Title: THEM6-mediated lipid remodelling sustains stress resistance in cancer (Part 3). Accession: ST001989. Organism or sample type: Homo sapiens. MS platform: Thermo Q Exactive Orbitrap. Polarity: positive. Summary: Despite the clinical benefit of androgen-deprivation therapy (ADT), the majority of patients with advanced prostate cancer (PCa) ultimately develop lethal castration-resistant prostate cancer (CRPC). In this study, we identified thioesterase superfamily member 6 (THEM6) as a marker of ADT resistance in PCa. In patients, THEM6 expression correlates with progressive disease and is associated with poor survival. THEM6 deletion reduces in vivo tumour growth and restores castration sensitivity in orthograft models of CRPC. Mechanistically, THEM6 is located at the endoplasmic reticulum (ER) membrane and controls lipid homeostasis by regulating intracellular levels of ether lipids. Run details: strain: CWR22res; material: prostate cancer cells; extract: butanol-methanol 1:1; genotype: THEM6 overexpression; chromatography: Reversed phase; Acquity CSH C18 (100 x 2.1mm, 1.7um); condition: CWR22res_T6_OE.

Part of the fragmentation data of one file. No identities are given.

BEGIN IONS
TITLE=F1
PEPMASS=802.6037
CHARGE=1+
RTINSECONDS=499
64.934 6
184.073 100
257.074 8
396.673 8
730.150 9
758.561 9
END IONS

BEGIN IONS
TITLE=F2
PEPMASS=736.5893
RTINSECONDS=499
184.073 100
185.076 7
186.077 5
END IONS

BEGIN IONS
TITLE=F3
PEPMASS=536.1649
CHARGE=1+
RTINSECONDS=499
149.044 12
167.055 16
223.063 8
239.094 8
250.253 4
262.252 71
280.263 8
281.050 13
299.061 100
344.975 6
359.029 13
415.035 30
503.108 17
518.492 15
519.135 6
END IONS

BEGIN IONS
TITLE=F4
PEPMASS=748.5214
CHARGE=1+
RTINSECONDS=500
72.014 14
72.032 13
184.073 100
266.762 15
305.003 17
359.256 68
390.275 24
401.361 16
END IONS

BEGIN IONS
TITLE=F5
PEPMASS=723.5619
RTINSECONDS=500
59.999 6
109.046 8
184.073 100
185.076 43
186.077 39
195.246 7
273.329 8
305.072 10
359.257 15
360.259 20
424.390 9
587.464 8
723.555 40
END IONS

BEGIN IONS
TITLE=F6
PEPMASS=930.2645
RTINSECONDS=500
132.036 10
271.873 10
313.797 12
327.037 10
357.066 22
495.161 12
582.275 10
634.113 12
653.549 100
END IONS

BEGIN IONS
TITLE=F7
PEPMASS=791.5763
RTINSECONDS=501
184.073 100
185.077 13
606.542 5
649.514 6
650.521 48
791.572 6
END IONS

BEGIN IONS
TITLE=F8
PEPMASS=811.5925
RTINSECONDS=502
184.073 100
185.077 27
186.077 19
188.962 7
207.998 14
351.104 8
588.734 9
708.924 8
END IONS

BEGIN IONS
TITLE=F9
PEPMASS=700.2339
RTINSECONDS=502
252.268 6
264.268 100
282.279 7
299.062 5
355.068 15
359.027 4
371.099 6
502.498 11
520.508 37
682.559 21
END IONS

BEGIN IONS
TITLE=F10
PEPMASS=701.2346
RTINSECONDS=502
84.958 4
223.062 5
264.267 100
265.271 74
282.278 7
283.282 7
299.061 5
355.070 19
356.068 22
360.029 5
371.102 7
372.100 10
430.086 6
473.384 5
503.500 16
505.515 6
520.507 6
521.511 43
528.564 5
541.137 5
654.805 5
683.564 30
END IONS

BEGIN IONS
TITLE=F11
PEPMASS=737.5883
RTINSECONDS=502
126.837 10
184.073 100
185.077 14
448.938 11
END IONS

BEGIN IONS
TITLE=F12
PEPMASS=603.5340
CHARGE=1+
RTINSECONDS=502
52.422 63
91.108 83
91.292 100
93.663 57
96.275 74
98.526 66
118.242 55
316.536 66
357.575 71
END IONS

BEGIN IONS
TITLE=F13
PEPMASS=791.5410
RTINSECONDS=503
184.073 100
185.077 13
606.540 5
650.520 16
END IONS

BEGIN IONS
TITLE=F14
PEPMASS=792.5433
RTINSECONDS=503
184.073 100
185.076 18
186.077 8
651.525 6
END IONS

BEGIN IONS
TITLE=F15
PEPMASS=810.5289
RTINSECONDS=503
184.073 100
185.076 20
186.077 8
207.997 14
END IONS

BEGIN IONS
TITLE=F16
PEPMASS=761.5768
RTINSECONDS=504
184.073 100
185.076 39
186.077 27
761.575 9
END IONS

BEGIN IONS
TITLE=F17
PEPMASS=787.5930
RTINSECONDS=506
64.076 7
70.988 7
114.094 8
184.073 100
185.076 44
186.077 28
191.061 8
281.025 9
END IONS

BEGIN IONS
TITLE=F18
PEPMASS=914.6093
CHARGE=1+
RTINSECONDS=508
155.918 18
171.135 19
314.966 20
431.425 20
517.859 23
637.549 100
858.149 22
866.918 22
870.853 24
END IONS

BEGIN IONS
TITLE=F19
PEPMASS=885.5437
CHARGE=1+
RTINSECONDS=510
73.091 19
130.920 19
283.017 100
443.772 24
792.657 26
850.583 28
END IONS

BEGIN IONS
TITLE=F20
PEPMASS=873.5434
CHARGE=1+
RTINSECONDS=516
80.905 20
283.017 100
332.137 21
381.084 24
591.536 27
873.543 28
END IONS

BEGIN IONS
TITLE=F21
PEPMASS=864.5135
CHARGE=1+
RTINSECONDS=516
79.987 16
97.094 17
114.862 19
147.951 19
339.288 32
526.434 20
625.518 100
END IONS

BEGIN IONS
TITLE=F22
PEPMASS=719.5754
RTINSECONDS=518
184.073 100
185.077 20
186.077 4
719.568 9
END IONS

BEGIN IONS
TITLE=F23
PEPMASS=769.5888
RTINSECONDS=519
86.096 6
146.981 24
184.073 100
185.077 15
186.078 7
297.370 5
586.486 21
710.475 14
END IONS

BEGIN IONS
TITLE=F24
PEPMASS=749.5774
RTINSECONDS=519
81.070 5
95.085 5
121.101 5
184.073 100
185.076 31
186.077 24
364.260 14
365.262 11
385.272 42
386.275 53
608.510 4
749.573 9
END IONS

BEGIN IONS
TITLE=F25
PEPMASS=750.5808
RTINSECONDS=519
74.995 8
82.073 9
87.056 7
93.069 13
184.072 92
185.076 31
186.077 35
364.260 28
365.263 25
366.265 12
384.983 10
385.272 37
386.275 100
387.278 58
447.461 9
502.097 9
583.069 12
650.000 9
END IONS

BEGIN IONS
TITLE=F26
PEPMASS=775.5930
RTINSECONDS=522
161.135 5
184.073 100
185.077 36
186.077 16
187.082 5
385.273 30
386.275 30
390.276 10
391.280 11
474.533 5
521.130 6
579.710 5
775.586 7
END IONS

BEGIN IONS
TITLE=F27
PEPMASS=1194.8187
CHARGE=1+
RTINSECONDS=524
115.029 49
212.225 43
312.193 51
367.382 53
371.143 51
563.222 61
610.022 57
610.927 51
619.285 65
621.386 62
731.404 100
961.235 61
END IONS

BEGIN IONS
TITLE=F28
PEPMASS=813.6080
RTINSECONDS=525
174.031 10
184.073 100
185.076 35
186.078 15
381.273 11
446.370 12
483.033 11
END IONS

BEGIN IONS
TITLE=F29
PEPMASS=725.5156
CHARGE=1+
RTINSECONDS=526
68.927 14
153.886 17
173.105 16
218.942 31
255.113 16
329.376 16
513.670 17
653.568 20
725.513 100
END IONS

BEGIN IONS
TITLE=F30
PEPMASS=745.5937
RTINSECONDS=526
184.073 100
185.077 10
745.587 9
END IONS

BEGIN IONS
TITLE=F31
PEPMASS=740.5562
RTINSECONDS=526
86.096 37
146.981 40
210.225 18
216.820 19
301.951 22
366.810 26
408.760 22
414.499 20
557.494 26
681.475 100
740.549 55
END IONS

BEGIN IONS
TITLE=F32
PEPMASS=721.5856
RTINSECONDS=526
84.870 4
184.073 100
185.077 31
186.078 24
232.846 5
271.216 4
285.242 19
286.245 19
313.272 22
314.275 19
523.469 9
524.475 38
577.569 5
721.580 9
END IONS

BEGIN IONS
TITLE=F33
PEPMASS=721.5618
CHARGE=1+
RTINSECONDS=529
82.018 5
111.894 5
184.073 100
185.076 26
186.077 27
240.282 6
278.241 5
285.241 15
286.246 11
313.272 15
314.278 10
524.473 15
608.005 7
END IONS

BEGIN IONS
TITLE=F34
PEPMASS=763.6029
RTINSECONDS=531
118.835 7
184.073 100
185.076 11
239.793 10
243.308 10
245.110 8
274.985 8
283.146 9
468.724 9
END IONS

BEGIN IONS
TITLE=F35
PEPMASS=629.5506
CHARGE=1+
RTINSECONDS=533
56.061 29
58.989 25
69.929 35
341.306 60
629.547 100
END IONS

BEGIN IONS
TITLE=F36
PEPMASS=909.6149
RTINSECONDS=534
78.001 8
162.082 11
164.150 9
342.309 14
343.314 14
529.997 13
602.929 12
621.339 11
630.553 53
631.553 35
632.557 100
820.231 12
871.490 11
END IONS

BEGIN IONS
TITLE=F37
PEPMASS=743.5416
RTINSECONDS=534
184.073 100
185.076 14
602.522 22
END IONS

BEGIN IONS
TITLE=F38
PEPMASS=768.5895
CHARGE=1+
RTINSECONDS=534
184.073 100
768.585 6
END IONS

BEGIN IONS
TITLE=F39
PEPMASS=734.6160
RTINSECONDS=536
184.073 100
END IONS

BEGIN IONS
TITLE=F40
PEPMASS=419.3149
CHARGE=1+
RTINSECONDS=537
50.036 27
57.039 32
57.070 40
71.085 92
73.971 31
85.101 55
138.137 41
149.023 100
END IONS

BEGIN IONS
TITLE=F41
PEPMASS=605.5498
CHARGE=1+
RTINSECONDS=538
99.870 34
116.010 59
180.892 43
355.883 39
605.547 100
END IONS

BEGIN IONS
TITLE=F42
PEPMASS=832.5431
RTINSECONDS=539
184.073 100
734.567 15
END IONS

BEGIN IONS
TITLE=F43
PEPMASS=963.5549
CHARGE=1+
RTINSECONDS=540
123.132 13
151.113 13
279.855 13
335.942 15
339.656 15
551.430 16
605.548 100
937.303 20
END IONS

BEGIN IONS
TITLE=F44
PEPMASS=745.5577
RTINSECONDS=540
184.073 100
185.076 9
END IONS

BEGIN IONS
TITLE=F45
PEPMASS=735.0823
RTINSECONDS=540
184.073 100
185.076 11
END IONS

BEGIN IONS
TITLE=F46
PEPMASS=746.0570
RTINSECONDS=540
146.982 5
184.073 100
185.076 9
END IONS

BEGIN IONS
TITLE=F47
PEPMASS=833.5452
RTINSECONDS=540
184.073 100
185.077 10
220.143 4
498.308 5
735.570 25
END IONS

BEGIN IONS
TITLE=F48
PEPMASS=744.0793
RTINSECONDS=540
184.073 100
END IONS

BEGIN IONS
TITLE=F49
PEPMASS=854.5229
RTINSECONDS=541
128.019 22
146.982 27
697.478 42
756.546 100
END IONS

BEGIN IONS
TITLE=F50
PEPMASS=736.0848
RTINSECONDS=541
184.073 100
185.076 23
186.077 7
END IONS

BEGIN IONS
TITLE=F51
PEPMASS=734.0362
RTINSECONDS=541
184.073 100
END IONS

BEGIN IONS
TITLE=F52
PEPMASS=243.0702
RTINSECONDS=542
66.368 60
81.514 87
90.908 63
91.248 70
101.225 71
127.011 100
132.685 89
166.317 75
END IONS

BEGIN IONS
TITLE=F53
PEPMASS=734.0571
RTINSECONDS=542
184.073 100
END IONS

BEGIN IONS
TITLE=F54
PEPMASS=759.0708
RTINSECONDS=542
146.982 12
184.073 100
292.724 4
292.885 4
408.333 5
474.763 4
697.486 5
723.482 4
757.548 5
END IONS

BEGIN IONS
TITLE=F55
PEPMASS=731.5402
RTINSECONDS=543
184.073 100
END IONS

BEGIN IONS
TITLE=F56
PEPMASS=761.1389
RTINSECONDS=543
184.073 100
185.076 11
END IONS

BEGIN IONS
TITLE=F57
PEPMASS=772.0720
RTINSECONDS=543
184.073 100
185.076 6
END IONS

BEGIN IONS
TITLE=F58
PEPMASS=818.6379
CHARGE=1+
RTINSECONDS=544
82.993 4
129.013 5
184.073 100
421.731 5
760.572 14
779.051 5
790.923 5
END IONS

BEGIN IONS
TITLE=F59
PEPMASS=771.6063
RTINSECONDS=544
86.096 5
146.981 9
184.073 100
185.076 8
599.496 6
723.492 4
760.584 4
END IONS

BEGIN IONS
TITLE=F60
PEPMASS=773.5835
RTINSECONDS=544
184.073 100
185.077 20
196.072 7
305.349 4
632.414 5
END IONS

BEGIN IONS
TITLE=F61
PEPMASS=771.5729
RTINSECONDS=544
86.096 6
146.981 9
184.073 100
185.076 7
599.497 6
723.491 7
760.573 4
END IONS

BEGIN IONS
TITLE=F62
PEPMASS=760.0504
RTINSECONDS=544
184.073 100
END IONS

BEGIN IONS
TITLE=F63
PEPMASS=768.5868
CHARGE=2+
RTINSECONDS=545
184.073 100
627.532 5
760.583 25
768.587 11
END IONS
